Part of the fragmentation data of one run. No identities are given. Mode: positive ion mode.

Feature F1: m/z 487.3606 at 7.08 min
{195.1010 = 31 / 207.1028 = 23 / 255.1142 = 24 / 487.3605 = 999}

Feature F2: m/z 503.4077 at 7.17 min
{164.0987 = 42 / 165.0885 = 84 / 405.2303 = 46 / 501.3762 = 999 / 503.4110 = 623}

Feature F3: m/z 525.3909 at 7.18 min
{187.0721 = 93 / 193.0870 = 33 / 235.1330 = 35 / 237.1059 = 31 / 267.1213 = 42 / 296.1529 = 34 / 383.2899 = 999 / 384.2922 = 117 / 522.5963 = 700 / 523.2925 = 54 / 523.6017 = 395 / 525.3851 = 92}

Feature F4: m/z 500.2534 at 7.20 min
{181.0825 = 561 / 195.1008 = 999 / 197.0784 = 657 / 223.0881 = 527 / 237.1066 = 534}

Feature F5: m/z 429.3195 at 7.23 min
{179.0709 = 40 / 237.1128 = 46 / 427.2417 = 52 / 427.3068 = 46 / 429.3187 = 999}

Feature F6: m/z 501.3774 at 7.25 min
{181.0865 = 39 / 197.0758 = 52 / 205.0840 = 42 / 221.1136 = 43 / 223.0993 = 46 / 239.0917 = 37 / 255.1192 = 56 / 499.3309 = 45 / 501.3769 = 999}

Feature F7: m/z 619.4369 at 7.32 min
{283.1166 = 40 / 353.9532 = 42 / 393.9665 = 44 / 455.9859 = 45 / 491.6918 = 61 / 540.0084 = 94 / 617.4166 = 64 / 617.4772 = 41 / 619.4394 = 999}

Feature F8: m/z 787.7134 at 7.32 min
{193.0842 = 45 / 383.2936 = 39 / 785.6425 = 55 / 787.7143 = 999}

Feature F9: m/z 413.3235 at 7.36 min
{239.1265 = 56 / 410.4361 = 200 / 411.4405 = 175 / 413.3239 = 999}

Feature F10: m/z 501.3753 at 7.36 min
{165.0533 = 42 / 499.3489 = 42 / 501.3745 = 999}

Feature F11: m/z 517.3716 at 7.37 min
{515.3577 = 75 / 515.4122 = 46 / 517.3715 = 999}

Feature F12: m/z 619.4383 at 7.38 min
{393.9663 = 54 / 415.9798 = 46 / 455.9832 = 49 / 475.9936 = 86 / 477.9864 = 97 / 540.0014 = 144 / 617.3254 = 86 / 619.4391 = 999}

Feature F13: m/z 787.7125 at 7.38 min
{197.0758 = 46 / 295.1115 = 45 / 295.1537 = 47 / 727.6371 = 45 / 741.5712 = 44 / 787.7147 = 999}

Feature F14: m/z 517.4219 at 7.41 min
{184.1690 = 67 / 515.2775 = 66 / 515.3582 = 216 / 517.4228 = 999}

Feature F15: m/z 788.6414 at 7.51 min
{209.1517 = 41 / 245.1532 = 39 / 337.2498 = 67 / 355.2636 = 999 / 356.2649 = 293 / 357.2682 = 77 / 373.2736 = 57 / 374.2740 = 33 / 383.2903 = 32 / 785.6505 = 52}

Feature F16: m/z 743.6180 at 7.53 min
{235.1258 = 35 / 237.1096 = 61 / 587.4985 = 59 / 741.4293 = 43 / 743.6170 = 999}

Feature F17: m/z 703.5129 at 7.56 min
{251.0976 = 36 / 251.1239 = 162 / 307.1636 = 25 / 365.1902 = 164 / 475.3799 = 53 / 476.3762 = 55 / 589.4424 = 223 / 590.4470 = 80 / 591.4471 = 29 / 700.5784 = 35 / 703.5103 = 999}

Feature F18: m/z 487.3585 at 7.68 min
{485.4076 = 23 / 487.3597 = 999}

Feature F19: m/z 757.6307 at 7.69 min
{183.0625 = 42 / 419.3098 = 134 / 503.4124 = 46 / 545.4487 = 69 / 546.4443 = 37 / 573.4778 = 37 / 757.6296 = 999}

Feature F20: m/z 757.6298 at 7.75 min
{420.3101 = 21 / 503.4029 = 37 / 545.4550 = 42 / 559.4659 = 38 / 573.4800 = 31 / 755.5823 = 25 / 755.6484 = 24 / 757.6294 = 999}

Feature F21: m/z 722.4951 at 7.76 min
{439.2045 = 101 / 440.2086 = 36 / 495.2634 = 545 / 496.2689 = 161 / 551.3270 = 551 / 552.3303 = 140 / 553.3358 = 41 / 607.3892 = 473 / 608.3912 = 191 / 609.3915 = 39 / 663.4514 = 292 / 664.4551 = 107 / 685.4338 = 999 / 686.4357 = 211}

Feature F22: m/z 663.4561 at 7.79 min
{181.0839 = 57 / 197.0737 = 45 / 439.2002 = 68 / 495.2656 = 270 / 496.2617 = 74 / 551.3250 = 202 / 552.3322 = 89 / 607.3788 = 58 / 608.3894 = 66 / 663.4611 = 999}

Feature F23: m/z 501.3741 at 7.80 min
{165.0540 = 69 / 291.2277 = 48 / 501.3739 = 999}

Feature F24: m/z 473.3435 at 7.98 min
{471.3228 = 47 / 473.3442 = 999}

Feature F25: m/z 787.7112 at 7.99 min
{784.6677 = 20 / 785.6599 = 97 / 787.7156 = 999}

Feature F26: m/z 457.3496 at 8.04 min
{275.1066 = 49 / 457.3485 = 999}

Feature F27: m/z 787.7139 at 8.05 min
{784.6447 = 23 / 785.4533 = 27 / 785.6657 = 129 / 785.7264 = 24 / 787.7128 = 999}

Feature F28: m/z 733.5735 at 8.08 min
{395.2547 = 379 / 396.2571 = 68 / 665.5413 = 29 / 730.5668 = 26 / 733.5725 = 999}

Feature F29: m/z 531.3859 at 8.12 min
{529.3436 = 29 / 531.3845 = 999}

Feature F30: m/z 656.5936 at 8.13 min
{163.0690 = 58 / 255.1239 = 61 / 296.2922 = 53 / 656.5932 = 999}

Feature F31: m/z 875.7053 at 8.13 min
{251.1255 = 39 / 325.2139 = 85 / 571.4680 = 47 / 573.4889 = 168 / 574.4808 = 52 / 575.4835 = 43 / 607.4670 = 126 / 608.4716 = 65 / 875.7093 = 999}

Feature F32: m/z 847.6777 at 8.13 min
{545.4511 = 80 / 579.4401 = 92 / 580.4411 = 56 / 593.4594 = 39 / 594.4478 = 32 / 843.7382 = 32 / 847.6755 = 999}

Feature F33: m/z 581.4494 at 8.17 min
{209.0775 = 35 / 243.1332 = 48 / 383.2879 = 999 / 384.2928 = 214 / 385.2950 = 46 / 578.4179 = 43 / 581.4497 = 280}

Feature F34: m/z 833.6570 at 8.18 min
{295.1490 = 58 / 325.2159 = 51 / 663.5432 = 50 / 664.5329 = 48 / 765.5958 = 62 / 833.6602 = 999}

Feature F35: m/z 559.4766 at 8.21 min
{181.0834 = 999 / 557.4493 = 836}

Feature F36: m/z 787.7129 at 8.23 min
{153.0491 = 48 / 293.1339 = 39 / 601.5151 = 118 / 602.5165 = 38 / 615.5241 = 106 / 785.4619 = 35 / 785.6628 = 566 / 787.7136 = 999}

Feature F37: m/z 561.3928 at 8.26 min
{559.3495 = 53 / 559.3934 = 81 / 559.5147 = 81 / 561.3954 = 999}

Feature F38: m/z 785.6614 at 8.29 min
{447.3510 = 51 / 601.5116 = 78 / 615.5287 = 105 / 616.5316 = 52 / 657.5834 = 38 / 783.6914 = 46 / 785.6624 = 999}

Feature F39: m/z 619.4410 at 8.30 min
{351.1808 = 50 / 619.4355 = 999}

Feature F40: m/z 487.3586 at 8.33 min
{485.3304 = 38 / 487.3603 = 999}

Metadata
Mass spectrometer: maXis
Method: LC-MS/MS, maXis Q-ToF, positive mode
Material: synthetic acyl ester mixture with fatty acid C22:1
Run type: standard
Dataset: Synthetic mixtures of acyl esters
Keywords: acyl esters, lipid
